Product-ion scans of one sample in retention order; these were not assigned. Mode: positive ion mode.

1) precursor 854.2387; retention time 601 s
548.768=7.9 548.793=1.2 549.778=52.1 549.832=1.0 550.779=7.4 550.818=1.2 551.796=1.2 580.559=0.7 581.838=0.7 612.872=4.4 613.893=26.1 614.890=1.5 734.036=1.2 818.646=1.7 836.094=1.3 854.234=100.0

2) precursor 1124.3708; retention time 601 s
88.114=25.8 1020.469=9.1 1045.677=2.6 1061.573=5.3 1064.051=1.3 1064.449=9.3 1124.382=100.0

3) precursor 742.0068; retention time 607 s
318.059=0.6 354.202=0.6 439.373=0.7 440.370=1.4 440.410=0.9 496.443=1.3 523.470=2.2 524.490=3.1 576.860=0.8 577.857=26.8 599.786=0.6 619.780=1.1 645.917=0.6 654.006=0.6 659.930=8.6 659.953=3.6 663.678=0.6 706.675=1.5 742.005=100.0

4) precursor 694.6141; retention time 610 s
123.116=1.0 135.082=1.1 149.132=1.2 153.090=2.3 177.094=1.4 187.110=1.2 191.104=1.7 191.178=1.7 205.125=2.0 205.194=1.2 219.137=1.8 247.241=1.5 253.254=1.2 265.253=1.8 407.258=1.8 417.338=3.3 457.367=6.3 471.381=3.4 485.402=2.7 579.534=100.0 614.477=1.1 677.585=13.1 677.684=1.1 694.613=40.6

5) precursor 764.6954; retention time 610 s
88.114=6.2 102.129=4.0 253.251=2.3 327.284=1.3 340.280=3.0 549.410=1.7 577.702=3.0 579.534=100.0 704.341=1.4 704.650=3.3 764.694=11.5

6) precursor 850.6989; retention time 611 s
281.058=4.4 295.065=13.3 309.045=1.6 311.065=6.7 313.077=1.7 533.319=1.3 533.342=4.5 547.348=16.2 549.320=2.9 551.340=1.8 563.346=8.0 565.356=12.5 730.421=3.8 730.460=2.5 775.591=1.3 785.608=8.9 787.582=3.5 790.611=1.3 790.623=2.2 799.626=41.3 803.639=6.9 814.500=1.3 815.661=100.0 817.639=38.7 832.802=1.8 833.664=42.7 833.735=2.2 850.698=87.3

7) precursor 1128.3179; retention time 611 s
221.084=2.7 281.051=3.2 295.103=1.5 299.061=0.8 341.018=1.7 355.070=10.3 369.123=1.1 415.036=0.9 429.089=11.3 503.106=4.2 577.126=1.3 651.143=0.7 1111.287=3.7 1128.313=100.0

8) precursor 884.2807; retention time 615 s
578.814=2.4 579.822=26.9 580.828=23.9 581.834=9.5 582.839=1.1 610.870=1.4 611.879=14.9 612.885=11.8 613.890=4.3 614.893=0.5 881.441=0.6 884.281=100.0

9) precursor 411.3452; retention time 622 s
71.087=9.9 88.113=35.7 104.993=6.8 149.024=22.4 150.027=19.4 151.028=24.6 152.029=8.2 181.088=6.7 221.018=12.4 262.983=38.6 263.057=8.1 272.888=13.8 290.873=11.4 306.931=5.9 306.993=5.9 308.925=7.3 309.913=7.4 309.982=5.9 329.009=9.1 329.245=7.6 329.266=9.1 350.933=12.5 350.959=23.5 350.989=9.4 369.117=14.5 394.293=28.2 394.330=6.6 411.346=100.0

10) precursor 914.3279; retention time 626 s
608.859=3.8 609.865=40.1 610.872=34.0 611.879=25.4 612.884=15.2 613.891=11.5 614.894=1.3 911.393=0.8 914.325=100.0

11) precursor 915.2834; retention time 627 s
609.865=11.4 610.872=97.0 611.879=100.0 612.885=68.7 613.891=28.0 614.894=3.9 912.394=2.0

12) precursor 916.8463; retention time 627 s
610.869=8.0 611.878=89.2 612.885=100.0 613.890=43.9 614.893=3.9

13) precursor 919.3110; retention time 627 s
611.923=1.4 612.885=12.3 613.888=84.9 614.892=100.0 615.901=17.3 616.898=1.2 916.394=3.3

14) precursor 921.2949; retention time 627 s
612.885=0.6 613.889=4.2 614.894=11.2 615.898=18.2 616.900=14.8 632.854=0.5 633.860=0.6 918.338=0.7 921.299=100.0

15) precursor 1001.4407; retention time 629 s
60.083=0.5 100.113=0.6 102.129=29.5 103.132=1.2 613.891=0.5 615.896=0.5 918.260=0.6 919.280=5.3 1001.437=100.0

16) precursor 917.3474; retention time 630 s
610.902=4.3 611.880=25.5 612.885=100.0 613.891=76.7 614.897=17.0 615.897=1.7 914.393=4.1 917.343=93.9

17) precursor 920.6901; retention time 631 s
612.885=2.8 613.891=36.7 614.895=87.9 615.898=100.0 616.900=5.5 917.393=2.3

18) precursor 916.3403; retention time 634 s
609.888=0.8 610.872=5.5 611.879=49.9 612.886=45.2 613.891=18.6 614.895=2.2 913.389=1.1 916.338=100.0

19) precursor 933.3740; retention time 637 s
611.878=1.2 612.885=15.6 613.892=8.9 614.895=0.8 627.909=2.5 628.913=34.3 629.919=17.0 630.925=1.5 933.373=100.0

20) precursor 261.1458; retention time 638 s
98.976=100.0 99.977=23.8 99.985=8.3 100.978=6.2 116.979=15.7 140.005=31.9 140.979=2.5 141.006=24.6 142.035=9.9 157.022=7.8 158.997=62.0 159.034=19.6 159.998=64.2 160.034=30.9 174.983=11.0 177.007=11.0 178.048=11.1 180.981=11.2 198.993=2.9 200.911=17.6 201.023=14.7 201.030=14.7 201.054=5.9 201.075=11.7 201.111=2.9 244.188=3.2 247.908=16.3

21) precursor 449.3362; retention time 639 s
59.063=100.0 59.088=2.2 59.999=2.3 262.986=9.5 284.874=11.5 288.155=1.6 360.969=3.7 362.956=3.7 367.249=7.4 388.936=11.5 449.333=69.6

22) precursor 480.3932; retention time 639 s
88.112=100.0 89.117=18.4 90.123=4.9 149.026=2.6 223.065=1.9 341.008=3.2 420.983=1.8 429.140=2.7 445.352=2.7 480.399=30.9

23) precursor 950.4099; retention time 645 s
612.883=2.2 613.890=23.1 614.895=2.2 644.940=4.1 645.946=45.7 646.951=3.9 857.753=0.7 947.334=0.6 950.405=100.0

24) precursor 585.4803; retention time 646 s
59.063=44.8 195.050=3.4 195.158=4.2 225.999=2.7 235.031=8.4 243.009=7.6 262.986=4.9 271.067=4.0 273.961=4.0 301.140=3.2 327.262=3.3 413.266=8.6 449.045=7.7 480.923=4.0 481.042=2.7 497.314=2.7 499.191=10.9 499.258=2.7 508.335=21.9 511.229=4.1 525.025=7.0 525.166=8.4 525.214=4.2 525.239=2.8 525.279=8.4 525.340=5.6 565.136=2.9 585.485=100.0

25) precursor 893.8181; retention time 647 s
59.062=1.4 295.068=1.1 323.100=9.5 324.102=7.4 339.094=2.6 340.093=2.3 521.379=1.4 575.375=8.7 576.380=18.0 591.369=1.6 592.376=4.3 593.389=2.7 594.394=6.7 800.634=1.9 816.629=10.6 827.652=1.8 828.662=71.4 833.721=1.1 845.676=2.0 846.673=60.9 857.703=2.7 858.709=100.0 858.879=1.3 875.731=2.3 876.720=43.1 893.826=30.9

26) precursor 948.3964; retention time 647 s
538.982=0.7 611.837=0.5 611.880=13.0 612.888=12.4 613.888=2.5 613.925=0.8 614.917=0.5 642.919=1.6 642.935=1.0 643.933=30.0 643.970=2.3 643.998=1.6 644.903=2.1 644.942=18.2 645.948=8.7 645.977=0.8 661.847=0.5 844.172=0.6 870.006=0.9 888.150=0.9 888.289=1.5 888.343=0.9 888.375=0.6 888.421=3.0 888.562=2.4 899.238=0.9 931.484=0.9 948.394=100.0

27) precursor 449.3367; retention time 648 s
59.063=87.7 102.130=4.3 104.990=1.1 149.031=5.3 226.925=1.6 284.963=3.7 306.932=1.9 316.967=1.3 326.890=1.3 328.928=5.9 328.984=5.5 344.889=1.3 344.913=2.5 344.994=1.3 367.242=7.2 388.998=2.1 389.028=2.1 431.191=3.0 431.383=2.3 431.982=1.5 449.342=100.0

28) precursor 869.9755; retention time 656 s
253.253=1.1 254.257=1.3 579.536=14.4 580.540=63.8 581.542=100.0 582.545=87.2 867.030=1.8

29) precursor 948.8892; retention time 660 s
100.113=8.3 579.530=8.4 580.541=16.8 678.492=0.9 888.567=0.9 888.610=1.1 888.730=3.3 888.758=1.1 945.699=0.8 948.894=100.0

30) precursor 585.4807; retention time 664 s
59.063=28.9 88.113=1.5 195.148=1.7 226.011=1.2 242.002=2.5 413.267=6.4 508.336=11.6 525.166=5.4 525.248=2.7 525.361=15.4 585.486=100.0

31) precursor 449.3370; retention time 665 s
59.063=69.9 59.084=1.9 102.127=5.0 367.252=3.2 389.045=1.6 449.342=100.0

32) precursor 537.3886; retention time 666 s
147.071=1.6 205.091=1.9 281.050=2.1 282.054=9.4 342.022=1.6 416.926=2.7 432.935=0.9 434.972=2.7 477.196=8.5 495.190=1.0 504.104=1.9 520.135=1.5 537.395=100.0

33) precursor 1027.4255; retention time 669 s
225.197=1.6 509.850=1.2 534.853=1.8 616.930=2.1 632.912=1.1 633.931=12.0 634.934=100.0 635.938=11.6 759.025=1.4 760.020=11.8 761.027=2.3 902.345=4.3 1027.431=82.2

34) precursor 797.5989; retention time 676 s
109.104=1.4 135.117=2.0 147.117=2.7 161.131=3.6 163.162=1.7 175.151=7.4 189.164=2.8 201.166=2.2 203.173=1.8 229.200=1.6 247.242=1.5 309.209=15.2 327.221=4.5 346.179=1.9 368.247=3.3 369.234=10.1 369.257=3.0 369.352=100.0 370.349=5.0 387.262=3.9 527.204=1.8 720.277=2.1 737.441=13.4 737.574=63.3 748.482=8.5 755.579=23.2 764.536=1.4 797.606=35.7

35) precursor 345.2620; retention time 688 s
88.112=4.2 98.976=4.3 104.993=30.9 127.111=3.4 138.969=7.9 153.066=3.8 165.003=8.3 180.977=8.9 181.015=33.3 199.026=21.1 201.149=13.2 216.028=4.2 225.004=7.3 229.095=3.4 240.934=3.8 241.072=6.3 262.982=100.0 266.992=7.9 284.930=19.1 284.962=4.3 285.069=6.0 286.943=5.1 300.994=4.2 302.938=6.0 302.975=3.5 327.252=33.9 328.083=71.1 328.205=8.8

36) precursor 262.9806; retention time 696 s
81.041=2.2 98.975=2.0 101.008=12.0 101.951=4.2 101.970=2.0 104.993=68.7 119.019=4.8 128.955=2.2 142.972=3.5 142.997=4.1 143.018=5.9 143.039=2.2 143.055=7.3 143.971=2.4 144.001=2.4 153.859=3.7 161.042=2.5 161.061=3.7 161.926=1.9 162.005=7.5 202.999=2.5 203.080=6.1 203.112=2.8 205.010=2.1 220.972=15.9 239.906=2.3 244.907=4.0 262.980=100.0

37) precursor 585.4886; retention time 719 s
59.063=31.0 88.113=0.8 133.085=1.9 195.149=2.3 413.267=11.1 507.340=2.7 508.335=16.9 525.088=2.8 525.130=0.9 525.344=4.6 526.342=1.9 541.240=1.9 585.484=100.0

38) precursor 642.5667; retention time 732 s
88.113=14.9 102.130=2.5 116.144=2.8 252.231=4.6 327.257=4.4 341.306=38.3 355.280=1.1 453.394=2.6 481.433=6.4 562.397=1.4 607.566=100.0 625.568=4.6 642.562=34.8

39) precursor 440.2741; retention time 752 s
57.075=8.4 71.087=5.6 71.094=5.6 88.114=23.9 113.133=11.8 180.979=100.0 198.989=54.8 256.966=28.4 259.938=34.0 277.952=35.1 301.887=42.4 302.880=5.8 311.117=23.5 319.900=25.8 319.918=19.8 319.963=35.7 319.997=11.9 320.893=15.9 337.916=4.1 338.906=12.3 338.966=16.3 379.913=17.3 379.931=25.9 379.951=15.1 379.986=25.9 380.030=28.1 395.955=17.7 423.242=61.6

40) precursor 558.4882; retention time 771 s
59.063=16.1 88.113=100.0 102.128=1.4 117.090=1.2 123.118=2.0 127.111=2.9 141.092=2.0 155.141=2.1 169.121=2.2 327.253=9.2 355.283=34.4 369.261=27.2 369.297=18.5 383.314=19.7 383.343=1.7 397.252=2.8 397.296=20.0 397.334=10.7 462.987=6.1 475.021=1.9 498.281=3.2 517.248=1.3 541.396=11.9

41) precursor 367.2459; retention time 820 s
88.112=9.2 89.117=2.8 104.992=1.8 164.954=1.1 180.975=1.3 202.049=1.5 220.971=14.1 221.010=1.2 222.966=2.0 223.979=5.7 247.010=1.4 247.893=1.8 263.017=19.8 264.949=1.1 265.002=1.6 265.988=10.5 279.093=6.4 280.097=22.3 280.926=1.1 281.025=1.7 284.923=1.7 306.937=4.1 306.966=2.6 307.007=2.9 308.894=1.5 322.970=1.2 348.994=1.5 367.245=100.0

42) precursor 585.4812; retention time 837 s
59.063=31.1 88.116=0.9 225.004=1.8 327.249=1.3 413.266=5.7 499.190=1.6 507.070=1.7 508.334=10.0 514.176=3.3 525.068=0.6 525.091=0.6 525.154=3.9 525.233=0.6 525.302=5.1 525.345=2.8 568.398=1.2 585.482=100.0

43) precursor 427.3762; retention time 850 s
59.065=3.5 88.115=4.3 102.129=5.7 104.991=11.6 139.109=6.7 180.977=6.1 185.117=37.0 203.129=11.3 262.981=95.6 263.024=1.8 280.978=3.8 306.953=7.9 306.973=4.0 323.027=49.9 339.044=8.4 344.985=100.0 348.913=4.2 355.869=6.4 366.935=46.7 366.972=2.2 366.981=9.8 366.990=13.0 367.035=17.4 367.222=8.7 427.373=29.3

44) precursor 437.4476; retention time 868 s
88.113=72.6 98.977=1.6 102.129=3.8 149.022=8.7 150.025=2.2 256.965=100.0 272.964=6.7 274.976=19.3 294.178=3.1 298.886=7.0 316.902=11.9 316.985=11.9 317.029=3.2 335.030=4.1 350.342=12.1 377.010=3.9 377.043=10.4 377.074=2.6 377.112=2.6 377.197=17.4 377.246=16.1 395.215=3.6 396.292=4.9 420.316=14.7 437.444=27.1

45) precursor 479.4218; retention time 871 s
88.113=100.0 89.116=24.4 377.013=1.3 413.265=1.4

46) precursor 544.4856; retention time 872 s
57.073=2.0 71.088=1.1 95.086=1.0 127.112=4.2 155.143=6.1 327.253=8.9 355.284=100.0 383.315=68.1

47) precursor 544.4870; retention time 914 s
57.073=1.9 71.087=1.1 127.112=4.0 155.143=6.4 327.253=8.4 355.285=100.0 383.315=66.7

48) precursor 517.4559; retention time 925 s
57.073=2.6 127.112=6.8 128.115=2.7 155.143=3.1 156.146=1.4 327.253=28.4 328.256=54.9 355.284=41.0 356.288=100.0 384.319=1.2

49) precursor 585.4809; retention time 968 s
59.063=31.3 88.112=1.6 195.040=1.6 195.185=0.6 226.005=1.9 413.265=4.6 481.018=1.9 481.042=3.1 481.244=0.6 508.341=3.5 525.089=3.2 525.348=1.3 532.191=2.0 568.397=3.4 585.483=100.0

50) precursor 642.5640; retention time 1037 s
59.063=1.4 88.113=14.3 102.129=1.8 116.145=3.5 252.231=5.2 327.255=2.6 341.305=33.5 355.283=3.4 481.386=1.7 481.420=2.3 582.264=10.7 607.565=100.0 642.568=41.0

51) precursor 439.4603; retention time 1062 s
57.072=3.1 88.113=100.0 89.118=2.3 102.129=6.7 214.951=26.5 232.961=2.5 256.965=13.8 258.969=5.3 259.938=1.3 300.886=7.1 318.894=11.7 318.949=5.9 318.985=14.7 336.903=1.5 336.991=9.1 352.354=20.9 379.008=4.8 379.257=6.4 398.292=14.8 422.357=20.3 439.461=50.9

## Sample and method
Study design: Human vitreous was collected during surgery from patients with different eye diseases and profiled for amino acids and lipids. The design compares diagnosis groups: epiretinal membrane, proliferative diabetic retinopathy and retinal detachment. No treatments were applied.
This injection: run type: standard; method: positive mode; material: lipid standards
Title: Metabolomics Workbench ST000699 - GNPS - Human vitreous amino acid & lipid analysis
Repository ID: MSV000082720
